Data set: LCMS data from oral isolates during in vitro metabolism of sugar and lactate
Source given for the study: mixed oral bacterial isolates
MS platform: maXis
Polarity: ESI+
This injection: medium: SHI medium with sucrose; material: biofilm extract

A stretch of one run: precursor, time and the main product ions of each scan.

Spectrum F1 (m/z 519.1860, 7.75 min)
S, 50-100%: m/z 519.1865
M, 10-50%: m/z 118.9843, 149.0353, 184.0751, 189.0295, 219.0387, 241.0629, 245.0956, 260.9923, 323.1404, 487.1637, 488.1763
W, 0-10%: m/z 149.9439, 158.0917, 188.0457, 191.0342, 191.0809, 197.1181, 199.0860, 218.0827, 227.0502, 234.9413, 237.0912, 267.9319, 299.0523, 301.1370, 316.8105, 317.0724, 317.1255, 344.1348, 351.9857, 377.1307, 401.1419, 415.2746, 423.1826, 511.1594

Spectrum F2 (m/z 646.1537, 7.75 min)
S, 50-100%: m/z 644.0079
M, 10-50%: m/z 530.1729, 581.2420
W, 0-10%: m/z 171.0981, 268.9839, 271.0123, 278.8302, 307.2005, 329.0915, 340.2847, 340.9341, 358.1624, 372.7350, 387.1953, 411.2260, 435.2159, 458.8509, 462.1911, 496.9808, 498.0716, 507.2076, 508.0765, 509.1300, 509.2242, 519.1803, 521.2262, 541.8763, 585.1155, 590.1559, 597.7570, 603.8768, 609.0267, 619.1689, 634.1974, 642.8974, 643.8251

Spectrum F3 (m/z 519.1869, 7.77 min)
S, 50-100%: m/z 519.1849
M, 10-50%: m/z 487.1660
W, 0-10%: m/z 101.0622, 118.9940, 139.0497, 158.0667, 184.0654, 188.9573, 189.0260, 190.0354, 215.1046, 219.0408, 228.9742, 232.1284, 239.0634, 245.1224, 256.0726, 277.2127, 281.1219, 313.1169, 324.1411, 332.0987, 332.9977, 351.1285, 367.9380, 373.0998, 397.0794, 401.2375, 423.1815, 425.2422, 442.7459, 456.9368, 469.1919, 474.6849, 487.1259, 504.3912

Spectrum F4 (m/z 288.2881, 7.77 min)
S, 50-100%: m/z 288.2876
M, 10-50%: m/z 109.0995, 124.0868, 166.1002, 170.9161, 186.9706, 228.0277, 233.0166, 244.9575, 247.9189
W, 0-10%: m/z 103.0604, 106.0851, 149.8514, 194.9445, 211.1694, 219.0996, 227.0652, 263.1637, 266.8950, 268.0849, 281.1886, 285.8881

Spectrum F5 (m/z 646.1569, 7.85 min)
S, 50-100%: m/z 644.0110
M, 10-50%: m/z 132.0470, 528.2521, 644.0851
W, 0-10%: m/z 170.9915, 241.1178, 277.0637, 299.1361, 314.9876, 328.1725, 334.0758, 374.8988, 415.0720, 424.1564, 428.9722, 455.0223, 472.1329, 485.8279, 490.9413, 492.1798, 516.9642, 519.1360, 527.1471, 530.1281, 543.2375, 558.7659, 565.0518, 569.1229, 603.9695, 607.0218, 611.2606, 612.2194, 618.1457, 631.2571, 643.7141, 646.1570

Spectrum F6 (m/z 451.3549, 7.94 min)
S, 50-100%: m/z 451.3560
M, 10-50%: m/z 69.9183, 131.0848, 151.1536, 159.0854, 169.1922, 171.0902, 185.0961, 187.0743, 188.0784, 193.1031, 195.0792, 197.0960, 199.0728, 210.1018, 213.0876, 217.0827, 244.8454, 326.2487, 335.2176, 364.4193, 371.1095, 374.8372, 389.2004, 393.3186, 409.1745, 421.1730, 423.3197
W, 0-10%: m/z 157.0685, 181.0572, 185.9282, 198.0734, 223.1105, 225.1192, 281.0418, 320.9280

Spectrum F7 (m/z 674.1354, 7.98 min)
S, 50-100%: m/z 616.1776
M, 10-50%: m/z 521.1456, 557.1641, 614.1780, 617.1735, 656.1663, 674.1343
W, 0-10%: m/z 136.0724, 500.1899, 505.2263, 511.1683, 522.1477, 535.1531, 539.1542, 558.1683, 573.1550, 579.1414, 582.1759, 587.1183, 588.1276, 592.1858, 608.1782, 616.2556, 616.7343, 618.1782, 629.1791, 630.0941, 631.0474, 632.1633, 633.1890, 634.2084, 638.1566, 655.7836, 657.1681, 657.2752, 672.2104

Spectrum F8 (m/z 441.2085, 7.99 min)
S, 50-100%: m/z 441.2072
M, 10-50%: m/z 131.0029, 146.0577, 251.1342, 370.8148, 370.9564
W, 0-10%: m/z 153.0659, 189.0119, 195.0610, 211.1462, 213.0830, 214.0853, 227.0711, 230.9275, 253.8064, 265.1765, 279.2220, 299.1018, 303.1445, 303.2657, 311.8413, 337.1640, 340.2260, 355.1404, 359.2505, 364.8065, 367.8503, 379.8300, 384.6764, 403.2308, 403.4624, 404.1055, 417.9118, 439.6644

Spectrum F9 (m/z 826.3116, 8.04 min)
S, 50-100%: m/z 616.1754
M, 10-50%: m/z 614.1785, 617.1766, 618.1864
W, 0-10%: m/z 252.7594, 264.2711, 301.1648, 312.8638, 437.1929, 437.2479, 444.1568, 482.5565, 490.3914, 513.1616, 525.2825, 529.1302, 531.8727, 542.5756, 544.1557, 555.1642, 556.1663, 557.1542, 598.9536, 614.2382, 615.1860, 615.9785, 616.2476, 616.5608, 617.6981, 620.3723, 634.1869, 636.2970, 658.1890, 678.1509, 720.1904, 811.6710

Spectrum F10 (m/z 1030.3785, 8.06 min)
S, 50-100%: m/z 616.1757
M, 10-50%: m/z 617.1777, 618.1817
W, 0-10%: m/z 417.4447, 457.9488, 499.3191, 512.1667, 558.1544, 614.1809, 615.1768, 615.7168, 616.5289, 616.9968, 619.1821, 620.5197, 634.1804, 657.2058

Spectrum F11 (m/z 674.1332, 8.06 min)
S, 50-100%: m/z 616.1764
M, 10-50%: m/z 557.1626, 617.1772
W, 0-10%: m/z 148.0827, 151.0193, 290.0880, 331.1937, 374.1911, 376.9069, 398.3242, 438.2021, 483.9066, 498.1544, 521.1405, 544.1468, 556.1673, 557.2397, 558.1664, 559.1782, 587.1047, 614.1796, 614.2675, 615.1794, 616.0424, 617.2576, 618.1816, 631.0576, 634.1817, 635.2037, 638.1573, 642.7363, 654.1689, 654.4661, 656.1794, 657.1711, 674.1313

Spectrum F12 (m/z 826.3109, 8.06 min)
S, 50-100%: m/z 616.1726
M, 10-50%: m/z 616.2474, 617.1766, 618.1809
W, 0-10%: m/z 221.0843, 296.1081, 309.1268, 355.0843, 377.1694, 390.3466, 396.9289, 408.2561, 410.2869, 416.2474, 437.1873, 439.2020, 458.9362, 486.4154, 499.3768, 502.4288, 557.1581, 558.1696, 598.1898, 600.2189, 611.6099, 614.1743, 615.1810, 636.8234, 657.1182, 672.1282, 686.2814, 690.1247, 720.1101, 732.3614, 782.0051, 786.0794

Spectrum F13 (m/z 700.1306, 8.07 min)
S, 50-100%: m/z 616.1761, 617.1781, 672.1273
M, 10-50%: m/z 156.9440, 219.1526, 245.1038, 273.2028, 335.2287, 437.1978, 438.1944, 457.2004, 494.1489, 514.7973, 530.6904, 558.1555, 588.3320, 593.1684, 599.0652, 631.0377, 633.1767, 635.0488, 654.1050, 657.3323, 661.1295, 662.1354, 666.6509, 674.1414, 675.1360, 681.1408, 690.1484, 690.2552, 690.4433, 691.1473, 692.1785, 697.4340, 698.1077

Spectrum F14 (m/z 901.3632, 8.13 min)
S, 50-100%: m/z 487.1611
M, 10-50%: m/z 488.1632, 616.1744
W, 0-10%: m/z 248.1131, 268.2705, 279.1889, 340.9452, 351.2329, 371.7726, 398.9514, 422.8190, 435.7719, 437.1864, 438.2001, 465.1790, 466.1828, 482.2115, 485.6573, 486.4330, 487.2329, 526.1712, 530.1686, 557.1624, 614.1956, 616.2417, 617.1764, 619.1730, 632.1568, 633.2268, 682.1945, 690.1718, 699.5040, 725.7007, 725.9471, 739.1068, 901.3522

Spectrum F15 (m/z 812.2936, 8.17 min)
S, 50-100%: m/z 616.1764
M, 10-50%: m/z 557.1606, 615.1714, 617.1743
W, 0-10%: m/z 114.9608, 267.1062, 281.9358, 313.1346, 324.8394, 340.2812, 438.2569, 455.9559, 498.0717, 498.1472, 514.1977, 526.1575, 527.1702, 558.1790, 559.1733, 571.2307, 590.9869, 598.1898, 614.0901, 614.1680, 615.6675, 617.0197, 617.1055, 618.1855, 620.8375, 622.0318, 657.1335, 657.1816, 688.1338, 709.0681, 731.1354, 764.0048

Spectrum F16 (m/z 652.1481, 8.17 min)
S, 50-100%: m/z 614.1802, 616.1770
M, 10-50%: m/z 555.1677, 557.1593, 615.1868
W, 0-10%: m/z 330.0515, 356.8658, 377.0652, 443.2021, 481.0902, 498.1544, 527.2250, 542.1530, 556.1730, 558.1531, 590.1662, 592.1522, 594.1661, 595.7468, 596.4166, 604.2239, 606.4957, 612.3525, 613.0414, 614.2662, 615.0363, 615.2681, 617.1842, 618.1778, 620.1641, 620.8821, 634.1725, 635.6552, 641.1700, 649.1401, 650.1428

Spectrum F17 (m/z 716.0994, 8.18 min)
S, 50-100%: m/z 616.1769, 617.1769
M, 10-50%: m/z 166.0602, 270.1361, 299.2841, 537.1608, 557.1706, 572.1450, 573.1660, 576.6883, 614.1690, 617.2913, 618.1791, 624.3890, 644.1331, 646.1359, 649.2394, 674.1628, 676.1850, 687.3546, 688.1086, 688.1939, 689.1512, 691.1514, 691.7707
W, 0-10%: m/z 161.0799, 162.0553, 269.1271, 418.7129, 446.1447, 456.5503, 498.1826, 599.0993, 632.1603, 634.8835, 659.1479

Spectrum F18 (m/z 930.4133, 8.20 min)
S, 50-100%: m/z 616.1744
M, 10-50%: m/z 617.1808, 618.1745
W, 0-10%: m/z 132.0448, 158.9426, 300.9853, 308.1978, 359.1714, 373.1075, 376.8374, 428.8571, 436.8181, 511.2539, 516.4042, 541.8671, 557.2119, 558.1693, 585.8948, 587.1609, 595.1938, 615.1728, 616.2622, 617.0493, 619.1823, 619.8324, 622.0444, 632.1567, 634.1802, 635.2141, 638.2224, 654.1277, 657.2099, 704.1064, 828.0172, 911.3477, 912.1699

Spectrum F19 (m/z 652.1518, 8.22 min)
S, 50-100%: m/z 614.1810, 616.1730
M, 10-50%: m/z 555.1630, 556.1674, 557.1585, 615.1825, 617.1879, 650.1313
W, 0-10%: m/z 124.9363, 245.1131, 256.8176, 260.8503, 337.2007, 337.2262, 408.0915, 496.8570, 497.2293, 498.1446, 512.7113, 529.1438, 542.1330, 543.1359, 554.6249, 557.2422, 561.3094, 572.1576, 578.7333, 580.9831, 600.8572, 614.2775, 615.8452, 616.4028, 618.1753, 634.1812, 635.1542, 649.1616

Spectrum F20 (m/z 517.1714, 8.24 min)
S, 50-100%: m/z 517.1696
M, 10-50%: m/z 136.9969, 167.9793, 170.9630, 171.1138, 212.9875, 292.2759, 329.0160, 352.1389, 360.1065, 381.0089, 393.1708, 413.8178, 425.0580, 479.0695
W, 0-10%: m/z 166.0347, 195.0390, 206.0408, 225.0181, 303.0029, 377.8957, 393.2742, 394.1775, 395.0107, 467.2093, 500.1548

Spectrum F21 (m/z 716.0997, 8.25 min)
S, 50-100%: m/z 616.1755, 617.1785
M, 10-50%: m/z 184.0682, 227.0443, 351.1921, 512.1625, 522.1846, 526.1486, 556.9823, 557.1614, 558.2299, 602.1688, 609.3656, 615.1915, 618.1868, 619.1994, 624.0812, 632.1777, 635.0341, 635.1493, 653.9579, 673.1647, 687.0943, 688.1007, 688.1807, 691.1489, 694.2200, 697.1298, 714.3928
W, 0-10%: m/z 438.1883, 489.6741, 521.1494, 525.1710, 614.1757, 674.1635, 689.1004

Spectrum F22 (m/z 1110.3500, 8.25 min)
S, 50-100%: m/z 616.1725
M, 10-50%: m/z 146.9770, 213.1064, 517.1727, 557.1559, 613.9081, 617.1677, 660.1591, 690.1093, 849.1142, 888.1360, 924.1327, 1110.3602
W, 0-10%: m/z 365.2968, 505.2624, 521.8848, 563.2252, 614.1854, 615.1677, 617.3063, 618.1727, 618.2253, 620.5307, 624.1210, 638.1336, 661.1758, 676.1387, 797.9789, 852.6687, 861.1586, 914.2248, 941.0693, 976.0745, 1037.7444, 1106.6002, 1108.3268

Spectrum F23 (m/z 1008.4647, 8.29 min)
S, 50-100%: m/z 616.1744, 617.1766
M, 10-50%: m/z 601.1105, 617.2203, 618.1839, 651.2257, 677.1313, 707.0688, 729.1588
W, 0-10%: m/z 169.8394, 312.1329, 400.1553, 516.5444, 547.2901, 560.8734, 565.6619, 579.1877, 614.1819, 615.1942, 616.2596, 619.1893, 626.1636, 673.1646, 675.1104, 676.1179, 693.1046, 748.0234, 802.9447, 813.0306, 824.0809, 841.0412, 874.9155, 880.0915, 955.6321, 1004.3660, 1005.3931

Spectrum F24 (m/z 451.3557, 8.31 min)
S, 50-100%: m/z 187.0750, 199.0733, 451.3550
M, 10-50%: m/z 78.0612, 105.0333, 135.0056, 145.0649, 147.0517, 159.0801, 166.0782, 171.0822, 172.0814, 173.0548, 177.1626, 185.0998, 187.0467, 187.1908, 188.0755, 200.0790, 208.1157, 210.1048, 211.1129, 214.1058, 223.1123, 226.1256, 232.1224, 237.1219, 240.1158, 242.1313, 255.1447, 267.1712, 295.0726, 371.0408, 410.6535, 433.3529, 441.1539

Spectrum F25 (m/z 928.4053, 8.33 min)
S, 50-100%: m/z 616.1770, 617.1751
M, 10-50%: m/z 281.0487, 364.6625, 371.2055, 414.0320, 474.3256, 553.1325, 557.1557, 572.2241, 591.1658, 595.2957, 616.2991, 618.1362, 618.1858, 618.2301, 618.2759, 629.1666, 686.6877, 689.1277, 774.0098, 798.0460
W, 0-10%: m/z 188.0158, 333.9670, 474.3646, 515.5779, 527.1885, 533.8641, 571.1499, 594.1614, 615.3815, 619.1992, 676.1385, 779.0950, 840.7126, 924.0055

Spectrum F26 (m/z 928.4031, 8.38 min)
S, 50-100%: m/z 616.1785, 617.1788
M, 10-50%: m/z 295.9952, 319.0790, 356.0739, 473.3405, 518.1849, 537.5815, 544.1925, 557.1592, 559.1985, 609.6597, 615.1756, 616.2643, 616.5753, 618.1813, 631.1524, 656.1722, 700.1085, 756.1458, 813.1664, 854.0096
W, 0-10%: m/z 96.0774, 229.1547, 360.0724, 403.0992, 474.3386, 500.1544, 517.1618, 572.1811, 636.1964, 697.1609, 706.0751, 911.1075, 916.0042, 925.0206

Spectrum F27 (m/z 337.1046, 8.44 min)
S, 50-100%: m/z 337.1024
M, 10-50%: m/z 95.0843, 108.1320, 109.0684, 112.0299, 150.1046, 235.9386, 246.0818, 277.1762, 277.2093, 299.1464, 321.1631, 335.0502, 335.2161
W, 0-10%: m/z 149.0179, 176.8398, 218.7966, 244.8983, 258.9534, 285.1087, 294.2092, 315.8982, 317.2068

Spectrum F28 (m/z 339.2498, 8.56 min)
S, 50-100%: m/z 339.2478
M, 10-50%: m/z 299.0709, 337.0736, 337.2433
W, 0-10%: m/z 167.0453, 167.1070, 172.1085, 188.9600, 198.1829, 210.8777, 227.9587, 295.1443, 297.0838, 337.1458

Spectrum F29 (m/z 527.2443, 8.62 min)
S, 50-100%: m/z 527.2448
M, 10-50%: m/z 185.0781, 195.0624, 213.0706, 251.1270, 263.2670, 281.0998, 309.3226, 338.1028, 369.9503, 423.2138, 466.1183, 485.1448, 491.0208
W, 0-10%: m/z 160.0296, 165.0882, 167.1044, 211.1290, 213.9952, 282.1628, 299.1190, 314.2048, 314.7194, 337.1591, 338.1796, 340.0502, 361.9874, 378.8854, 382.2126, 384.0685, 385.1423, 396.8339, 396.9408, 422.9702, 468.8519, 520.0696

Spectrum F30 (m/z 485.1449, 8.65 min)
S, 50-100%: m/z 485.1450
M, 10-50%: m/z 464.9389
W, 0-10%: m/z 122.0338, 150.9949, 159.0479, 163.0132, 169.9845, 190.0355, 198.9645, 222.1556, 229.1307, 271.8315, 276.9911, 303.0478, 316.2130, 339.1893, 343.2210, 387.1406, 390.9202, 414.2586, 423.0111, 430.3322, 464.9947, 481.8667, 482.3473, 483.2553, 483.3427

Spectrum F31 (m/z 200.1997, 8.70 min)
S, 50-100%: m/z 200.1985
M, 10-50%: m/z 128.9542, 158.9582
W, 0-10%: m/z 102.0900, 102.1053, 134.0878, 137.9595, 143.0013, 143.0987, 156.9789, 160.9664, 174.9785, 177.9678, 188.9190, 195.0222, 198.1269

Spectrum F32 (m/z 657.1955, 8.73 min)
S, 50-100%: m/z 616.1746
M, 10-50%: m/z 557.1624, 558.1647, 614.1752, 617.1776
W, 0-10%: m/z 207.0959, 230.1428, 309.6617, 364.7193, 387.1522, 402.1777, 465.0759, 489.5682, 498.1516, 523.0658, 526.4765, 529.7015, 544.1600, 555.1707, 556.1659, 558.0865, 558.2590, 559.0762, 559.1628, 564.6031, 584.8510, 615.1804, 615.7836, 616.3151, 616.9924, 618.1798, 619.1796, 635.1894, 639.0405, 655.1577, 657.1862

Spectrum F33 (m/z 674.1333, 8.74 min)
S, 50-100%: m/z 616.1743, 674.1354
M, 10-50%: m/z 149.0153, 214.7810, 221.1523, 241.1981, 262.1392, 435.2034, 463.1574, 475.5817, 477.3043, 508.7219, 508.9954, 521.1458, 522.1569, 529.1801, 554.1940, 557.1649, 558.1535, 572.2001, 579.1395, 610.2831, 612.0375, 614.1669, 615.9287, 616.0225, 616.5949, 617.1776, 618.1816, 632.1805, 633.1750, 634.1905, 638.1615, 656.1639, 657.1807, 657.2913

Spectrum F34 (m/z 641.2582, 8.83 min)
S, 50-100%: m/z 136.9689, 233.9277, 256.9671, 263.0346, 269.1371, 281.1218, 289.0425, 298.0540, 336.9887, 344.1741, 386.1919, 412.1720, 446.5181, 457.1660, 494.2148, 495.1034, 525.1453, 541.1498, 558.0471, 574.1224, 595.7900, 603.9889, 616.1821, 620.2082, 620.8816, 623.2912, 641.2659
M, 10-50%: m/z 239.9770, 279.0093, 388.1931, 406.0737, 430.1751, 431.1693, 446.7617, 494.1220, 510.2068

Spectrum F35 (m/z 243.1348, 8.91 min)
S, 50-100%: m/z 243.1344
M, 10-50%: m/z 185.9283, 227.7667
W, 0-10%: m/z 155.1041, 157.0511, 182.0456, 193.9300, 217.9184, 226.9274

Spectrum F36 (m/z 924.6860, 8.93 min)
S, 50-100%: m/z 473.3380
M, 10-50%: m/z 474.3416, 616.1830, 922.0022
W, 0-10%: m/z 166.0859, 175.1101, 230.9246, 239.1066, 256.9896, 293.7356, 398.3005, 398.7132, 471.9216, 473.2093, 474.4036, 475.3569, 476.4494, 477.1091, 490.1272, 514.3555, 522.2026, 537.2177, 558.1462, 571.1737, 597.9711, 617.1754, 643.9969, 677.9851, 688.3609, 764.5929, 829.0187, 878.8771, 882.1053, 883.3083, 922.1212, 923.0021

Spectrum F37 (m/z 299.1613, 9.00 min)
S, 50-100%: m/z 299.1607
M, 10-50%: m/z 130.9802, 183.0824, 239.8941, 243.1023
W, 0-10%: m/z 69.9516, 96.0813, 145.0338, 149.0981, 203.9499, 209.1493, 211.1550, 215.0113, 241.0346, 242.9271, 248.9874, 253.1071, 281.0920, 282.2764, 284.2953, 289.1848, 297.2278

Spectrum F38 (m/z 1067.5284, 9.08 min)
S, 50-100%: m/z 616.1754
M, 10-50%: m/z 617.1765, 618.1786
W, 0-10%: m/z 255.0748, 303.1723, 319.8003, 324.1232, 338.6550, 372.6967, 409.7838, 426.4769, 486.7004, 498.1426, 511.0876, 520.1195, 534.1993, 537.3373, 537.4249, 557.1576, 573.1944, 614.1804, 615.1743, 616.3150, 616.7530, 616.8277, 617.0245, 619.1729, 619.2373, 622.0670, 633.6870, 634.2062, 657.1997, 703.0466, 747.0884, 977.0431, 1032.8318

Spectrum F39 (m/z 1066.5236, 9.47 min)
S, 50-100%: m/z 616.1748
M, 10-50%: m/z 617.1762, 618.1757
W, 0-10%: m/z 283.8047, 371.1443, 488.3157, 500.6794, 511.8745, 537.6923, 539.1176, 540.2721, 543.7430, 565.3405, 581.0645, 604.7225, 614.0952, 614.1848, 614.2617, 615.1849, 616.1067, 616.4719, 617.2964, 619.1768, 620.3276, 620.6703, 631.1476, 634.0024, 634.1769, 635.9560, 637.1246, 649.2033, 656.2117, 657.1971, 886.8390, 891.9847, 935.4916

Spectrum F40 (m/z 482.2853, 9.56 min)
S, 50-100%: m/z 341.2667
M, 10-50%: m/z 99.0243, 200.1242, 244.0716, 282.2758, 282.3164, 342.2669, 343.2760, 365.1485, 368.0373
W, 0-10%: m/z 223.0780, 235.0998, 250.1808, 257.2435, 262.1232, 283.2758, 288.9954, 307.9990, 330.1599, 339.2296, 347.1024, 372.1904, 383.7570, 389.8676, 406.8475, 413.7044, 421.0101, 427.1135, 442.2860, 447.1571, 448.9707, 449.1729, 452.1353, 459.1662, 480.2317, 480.3537
